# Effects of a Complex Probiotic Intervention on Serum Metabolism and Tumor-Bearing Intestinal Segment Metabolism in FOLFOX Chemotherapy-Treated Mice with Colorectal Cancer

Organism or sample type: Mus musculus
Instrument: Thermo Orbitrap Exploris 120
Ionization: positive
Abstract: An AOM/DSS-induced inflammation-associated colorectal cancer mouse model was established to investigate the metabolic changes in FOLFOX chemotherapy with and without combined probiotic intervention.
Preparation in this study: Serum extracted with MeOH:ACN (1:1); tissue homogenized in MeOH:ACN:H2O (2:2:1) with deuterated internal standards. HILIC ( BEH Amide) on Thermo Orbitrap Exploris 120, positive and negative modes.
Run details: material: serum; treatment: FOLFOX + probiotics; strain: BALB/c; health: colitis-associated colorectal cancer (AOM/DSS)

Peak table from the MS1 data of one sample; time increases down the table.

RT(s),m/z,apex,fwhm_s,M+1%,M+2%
277,848.396,4.4e5,5,73,-
277,806.337,2.5e5,2,68,-
277,156.069,1.9e5,17,-,-
277,814.852,1.6e5,5,65,-
277,1093.417,1.2e5,28,-,-
277,573.260,1.2e5,3,78,-
277,1094.039,7.7e4,16,-,-
277,239.001,7.4e4,47,-,-
277,859.387,6.1e4,4,-,-
277,197.140,4.2e4,43,-,-
278,304.162,6.7e5,9,11,-
278,262.051,4.1e5,8,-,-
278,206.055,1.0e5,7,-,-
278,971.153,4.3e4,24,-,-
278,973.377,4.2e4,22,-,-
279,884.388,2.2e5,3,92,-
279,1095.790,5.9e4,27,-,-
279,1092.166,8.9e4,14,-,-
279,1096.038,5.7e4,12,-,-
279,971.264,5.7e4,19,-,-
279,1091.915,5.1e4,16,-,-
279,1095.165,4.9e4,17,107,-
280,1092.670,1.9e5,25,50,22
280,1092.292,1.1e5,11,-,-
280,1090.416,9.4e4,9,-,-
280,1093.791,9.1e4,20,68,-
280,241.031,8.0e4,22,-,-
280,1090.164,7.3e4,12,-,-
280,1095.415,6.7e4,22,-,-
280,217.155,4.5e4,19,-,-
280,1094.541,4.2e4,13,-,-
281,276.156,3.4e5,9,12,-
281,1090.544,9.2e4,15,-,-
281,318.130,8.8e4,59,-,-
281,1090.288,6.0e4,15,-,-
282,124.087,1.9e5,55,-,-
282,1093.916,7.6e4,7,65,-
282,216.134,7.5e4,96,-,-
282,1095.541,6.9e4,26,-,-
282,1092.041,6.7e4,13,-,-
283,83.061,9.6e5,57,-,-
283,221.150,5.4e5,13,8,-
283,156.084,2.4e5,26,-,-
283,1092.795,2.0e5,31,-,-
283,158.081,1.3e5,53,-,-
283,143.082,8.9e4,79,-,-
283,198.135,6.3e4,3,-,-
283,257.100,5.4e4,75,-,-
283,969.706,4.7e4,20,-,-
283,110.071,2.0e6,7,-,-
283,375.224,4.9e5,2,-,-
283,156.085,2.5e5,46,-,-
283,427.095,1.9e5,17,14,-
283,1092.545,1.6e5,16,65,-
283,399.145,1.1e5,18,-,-
283,178.059,9.9e4,29,-,-
283,82.053,7.0e4,47,-,-
283,200.023,6.7e4,66,-,-
283,973.265,5.1e4,18,60,-
284,157.074,2.9e5,51,-,-
284,1092.418,1.4e5,12,-,-
284,1090.667,1.3e5,25,-,-
284,1090.038,6.1e4,13,-,-
284,370.074,5.3e4,18,-,-
284,234.054,4.9e4,39,-,-
284,266.198,4.5e4,33,-,-
285,642.326,1.1e5,5,112,-
285,204.147,7.7e4,15,-,-
285,289.140,7.5e4,27,-,-
285,93.045,4.8e4,39,-,-
286,242.642,1.5e6,3,23,-
286,484.277,2.3e5,3,-,-
286,613.159,8.9e4,15,-,-
286,1095.289,5.6e4,19,82,-
286,969.484,4.6e4,9,-,-
287,876.241,1.3e5,5,-,-
287,1091.291,5.5e4,31,-,-
287,220.926,5.5e4,36,-,-
287,184.082,5.4e4,21,-,-
287,1093.045,1.7e5,31,-,-
287,111.075,1.1e5,45,-,-
287,156.089,1.0e5,10,-,-
287,170.082,5.3e4,49,-,-
288,83.060,9.7e5,11,-,-
288,156.069,2.4e5,27,-,-
288,158.165,7.9e4,80,-,-
288,875.940,5.3e4,22,-,-
289,70.065,6.1e5,5,6,-
289,95.060,1.2e5,60,-,-
289,1090.917,1.2e5,28,-,-
290,1093.293,1.5e5,31,-,-
290,218.150,9.9e4,13,-,-
290,971.375,8.3e4,34,96,-
290,1091.165,7.6e4,9,-,-
290,971.929,5.9e4,31,-,-
290,145.097,5.7e4,69,-,-
290,172.108,5.0e4,20,-,-
290,142.948,4.9e4,18,-,-
290,279.686,4.7e4,4,-,-
290,115.087,1.9e6,8,5,-
290,205.155,2.3e5,15,-,-
290,174.124,2.1e5,14,-,-
290,156.070,1.9e5,5,-,-
290,1094.165,5.8e4,20,-,-
290,876.738,5.5e4,24,-,-
291,301.152,1.0e5,3,-,-
291,876.440,7.4e4,26,-,-
291,876.639,6.9e4,24,-,-
292,188.139,3.3e5,12,-,-
292,133.103,6.0e4,18,-,-
292,139.050,5.4e4,82,-,-
292,133.091,4.4e4,14,-,-
292,116.075,4.3e4,11,-,-
293,70.065,6.3e5,24,-,-
293,973.929,6.7e4,29,-,-
293,174.973,6.1e4,50,-,-
294,191.139,1.2e6,17,9,-
294,189.135,5.0e5,23,9,-
294,240.111,2.5e5,3,-,-
294,1092.921,1.8e5,32,-,-
294,874.438,9.7e4,7,-,-
294,197.101,6.5e4,18,-,-
294,224.128,4.3e4,89,-,-
295,521.021,2.9e5,8,54,-
295,521.272,2.9e5,8,-,-
295,260.197,2.7e5,4,-,-
295,175.132,1.6e5,14,-,-
295,1090.793,1.3e5,25,-,-
295,874.538,8.8e4,21,-,-
295,1091.042,8.8e4,23,-,-
295,175.101,8.2e4,10,-,-
295,874.738,7.3e4,9,-,-
295,1095.665,7.2e4,21,-,-
295,694.360,6.0e4,5,104,-
295,175.143,5.3e4,11,-,-
295,974.039,5.2e4,19,-,-
296,1093.169,1.6e5,29,-,-
296,876.141,9.1e4,11,-,-
296,521.773,7.7e4,8,-,-
296,874.338,6.3e4,31,104,-
296,973.819,6.1e4,24,-,-
296,253.096,5.3e4,24,-,-
296,1038.646,5.3e4,31,100,-
296,129.102,2.3e5,34,-,-
296,876.041,6.8e4,22,116,-
296,1038.898,6.3e4,26,-,-
297,176.116,6.1e5,25,-,-
297,158.092,2.7e5,23,-,-
297,191.077,9.0e4,15,-,-
297,297.145,9.0e4,35,-,-
297,190.157,6.4e4,12,-,-
297,230.186,5.8e4,3,-,-
297,134.094,5.0e4,21,-,-
298,144.102,1.9e5,25,-,-
298,272.018,1.0e5,40,-,-
298,876.340,9.3e4,30,-,-
298,971.818,7.0e4,11,-,-
298,973.598,6.1e4,27,-,-
298,876.837,4.9e4,9,-,-
299,130.086,2.0e6,20,-,-
299,971.486,9.2e4,29,-,-
299,169.095,7.1e4,12,-,-
299,175.103,6.6e4,17,-,-
299,175.092,5.7e4,14,-,-
299,972.149,4.6e4,25,-,-
299,72.081,3.8e5,80,-,-
299,971.597,1.1e5,12,-,-
299,157.108,1.1e5,23,-,-
299,874.638,9.6e4,14,-,-
299,974.149,4.4e4,17,-,-
300,84.081,6.1e5,21,6,-
300,156.070,1.4e5,3,-,-
300,319.161,5.0e4,21,-,-
300,146.165,4.6e4,59,-,-
300,972.040,4.4e4,29,-,-
301,357.250,6.3e5,5,16,-
301,179.129,9.8e4,5,-,-
301,1039.022,7.1e4,20,-,-
301,147.119,4.6e4,17,-,-
302,175.127,2.1e5,19,-,-
303,161.129,1.2e6,14,7,-
303,208.156,1.8e5,14,-,-
303,131.090,1.3e5,18,-,-
303,391.961,6.3e4,40,-,-
303,175.129,3.2e5,24,-,-
303,148.111,5.3e4,17,-,-
303,147.106,5.2e4,17,-,-
304,369.250,1.3e5,5,-,-
304,185.128,5.4e4,57,-,-
305,151.062,1.1e5,101,-,-
305,109.076,1.1e5,74,-,-
305,1038.772,6.4e4,25,-,-
305,1092.421,4.2e4,9,-,-
306,175.143,8.9e5,10,12,-
306,104.071,8.1e5,84,-,-
306,309.166,5.9e5,28,16,-
306,151.626,3.6e5,6,14,-
306,152.071,1.5e5,117,-,-
306,228.090,1.0e5,39,-,-
306,89.107,6.9e4,68,-,-
306,223.045,6.8e4,77,-,-
306,973.488,6.0e4,28,-,-
306,138.055,4.8e4,101,-,-
306,108.044,4.5e4,49,-,-
306,92.071,4.9e4,73,-,-
307,298.187,2.0e5,12,14,-
307,175.099,4.5e4,16,-,-
308,175.059,4.5e4,19,-,-
309,74.060,5.5e5,47,4,-
309,106.086,1.6e5,98,-,-
309,131.082,5.4e4,112,-,-
309,98.060,8.2e4,59,-,-
310,156.069,1.3e5,16,-,-
310,246.243,5.4e4,42,-,-
311,316.188,6.3e4,29,-,-
311,263.176,6.0e4,99,-,-
311,159.113,4.9e4,90,-,-
312,197.989,9.8e4,59,-,-
312,199.108,8.7e4,64,-,-
312,156.070,9.8e4,8,-,-
312,99.092,8.1e4,34,-,-
312,124.039,5.3e4,99,-,-
313,146.081,1.9e5,92,-,-
313,202.180,1.1e5,106,-,-
313,332.163,4.5e4,28,-,-
314,206.152,1.1e5,9,29,-
314,127.098,5.3e4,22,-,-
314,616.178,4.4e4,24,-,-
314,266.152,4.3e4,49,-,-
315,83.060,1.3e6,37,-,-
315,97.076,6.7e5,80,6,-
315,301.141,1.2e5,87,-,-
315,191.154,8.0e4,22,-,-
315,230.248,5.2e4,13,-,-
315,218.212,4.8e4,41,-,-
316,250.178,1.2e5,52,-,-
316,185.092,8.1e4,70,-,-
316,278.106,4.2e4,110,-,-
316,122.081,9.5e5,76,5,-
316,114.066,7.8e5,103,-,-
316,120.081,1.5e5,25,-,-
316,151.123,7.6e4,39,-,-
316,165.139,7.4e4,23,-,-
317,317.115,6.2e4,50,-,-
319,177.139,8.6e4,24,-,-
320,663.455,6.1e4,7,42,-
320,276.207,5.1e4,18,-,-
321,205.170,5.0e4,21,-,-
322,106.065,5.6e4,36,-,-
322,289.072,5.5e4,49,-,-
326,130.159,4.3e5,16,9,-
326,246.197,7.7e4,24,-,-
327,183.149,5.3e4,30,-,-
328,260.213,8.8e4,17,-,-
334,74.097,5.3e5,3,-,-
335,445.185,5.1e4,40,-,-
338,250.988,1.2e5,24,-,-
338,339.346,7.5e4,26,-,-
340,114.066,6.3e5,8,-,-
340,74.097,5.8e5,8,-,-
345,338.342,3.2e5,27,-,-
346,647.460,1.8e5,23,50,15
349,74.097,6.5e5,7,-,-
357,74.097,1.6e6,7,-,-
357,102.128,8.2e5,7,-,-
357,84.081,7.0e5,5,-,-
